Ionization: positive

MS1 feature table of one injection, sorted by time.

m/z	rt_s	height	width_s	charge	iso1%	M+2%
726.681	950	1.9e1	6	-	-	-
663.445	950	1.7e1	5	-	-	-
519.470	950	1.4e1	4	-	-	-
313.269	950	6.9e1	4	-	-	-
606.582	950	6.8e1	13	-	-	-
588.544	950	4.2e1	8	-	-	-
577.536	950	3.6e1	4	-	-	-
471.368	950	1.9e1	4	-	-	-
641.559	950	1.7e1	6	-	-	-
571.473	950	1.5e1	3	-	-	-
184.986	951	7.0e1	10	-	-	-
564.540	951	6.6e1	13	-	-	-
596.594	951	4.9e1	4	-	-	-
546.499	951	3.0e1	5	-	-	-
512.515	951	2.9e1	6	-	-	-
629.572	951	2.5e1	5	-	-	-
715.185	951	2.4e1	3	-	-	-
627.557	951	2.3e1	4	-	-	-
677.675	951	1.5e1	4	-	-	-
576.544	951	5.5e1	11	-	-	-
616.569	951	5.1e1	9	1	62	-
570.455	951	2.3e1	3	-	-	-
701.667	951	1.4e1	8	-	-	-
515.406	951	1.2e1	4	-	-	-
550.529	952	5.8e1	4	-	-	-
650.643	952	5.2e1	12	-	-	-
652.656	952	3.4e1	12	-	-	-
535.486	952	2.7e1	10	-	-	-
542.540	952	2.5e1	4	-	-	-
670.613	952	2.3e1	3	-	-	-
511.500	952	2.2e1	7	-	-	-
335.273	952	1.8e1	4	-	-	-
538.523	952	5.9e1	4	-	-	-
524.513	952	5.0e1	9	-	-	-
630.580	952	4.3e1	4	-	-	-
581.573	952	4.1e1	4	-	-	-
512.506	952	3.6e1	11	-	-	-
569.571	952	2.9e1	4	-	-	-
720.709	952	2.2e1	3	-	-	-
623.606	953	3.9e1	5	-	-	-
565.545	953	3.8e1	5	-	-	-
637.633	953	3.2e1	5	-	-	-
609.599	953	3.2e1	8	-	-	-
186.981	953	3.0e1	12	-	-	-
401.279	953	2.5e1	2	-	-	-
610.609	953	5.3e1	12	-	-	-
146.982	953	3.2e1	20	-	-	-
688.673	953	3.1e1	5	-	-	-
568.573	954	5.8e1	26	-	-	-
562.511	954	5.1e1	4	-	-	-
145.954	954	2.7e1	12	-	-	-
521.470	954	2.0e1	4	-	-	-
357.258	954	1.9e1	7	-	-	-
565.532	954	3.3e1	6	-	-	-
665.658	954	2.8e1	6	-	-	-
558.495	954	2.4e1	13	-	-	-
711.457	955	5.2e1	4	1	62	-
140.994	955	4.9e1	12	-	-	-
600.534	955	3.4e1	3	-	-	-
549.504	955	3.1e1	3	-	-	-
102.127	955	1.6e1	7	-	-	-
245.881	955	1.6e1	5	-	-	-
636.626	955	6.9e1	10	-	-	-
522.494	955	4.8e1	10	-	-	-
647.611	955	3.1e1	14	-	-	-
520.473	955	2.9e1	5	-	-	-
341.172	955	1.9e1	4	-	-	-
592.563	956	6.7e1	4	-	-	-
550.531	956	5.8e1	4	-	-	-
313.264	956	5.3e1	8	-	-	-
658.607	956	4.6e1	8	-	-	-
674.649	956	4.1e1	6	-	-	-
182.962	956	3.7e1	10	-	-	-
575.507	956	3.3e1	4	-	-	-
653.669	956	3.1e1	3	-	-	-
539.515	956	2.5e1	5	-	-	-
544.464	956	1.9e1	6	-	-	-
655.576	956	1.6e1	4	-	-	-
495.326	956	1.2e1	5	-	-	-
380.206	956	6.8e1	3	-	-	-
622.615	956	6.5e1	9	-	-	-
551.517	956	4.5e1	5	-	-	-
574.514	956	4.3e1	5	-	-	-
645.594	956	3.1e1	17	-	-	-
625.636	956	1.7e1	6	-	-	-
380.333	956	1.4e1	4	-	-	-
578.560	957	6.2e1	7	-	-	-
526.531	957	3.6e1	3	-	-	-
498.490	957	3.1e1	6	-	-	-
657.584	957	2.7e1	4	-	-	-
142.988	957	2.1e1	4	-	-	-
471.237	957	2.0e1	4	-	-	-
671.619	957	1.9e1	3	-	-	-
552.545	957	6.2e1	3	-	-	-
737.479	957	2.2e1	6	-	-	-
689.665	957	2.0e1	4	-	-	-
566.556	958	7.0e1	18	-	-	-
595.579	958	3.9e1	3	-	-	-
537.514	958	3.3e1	11	-	-	-
627.551	958	2.7e1	3	-	-	-
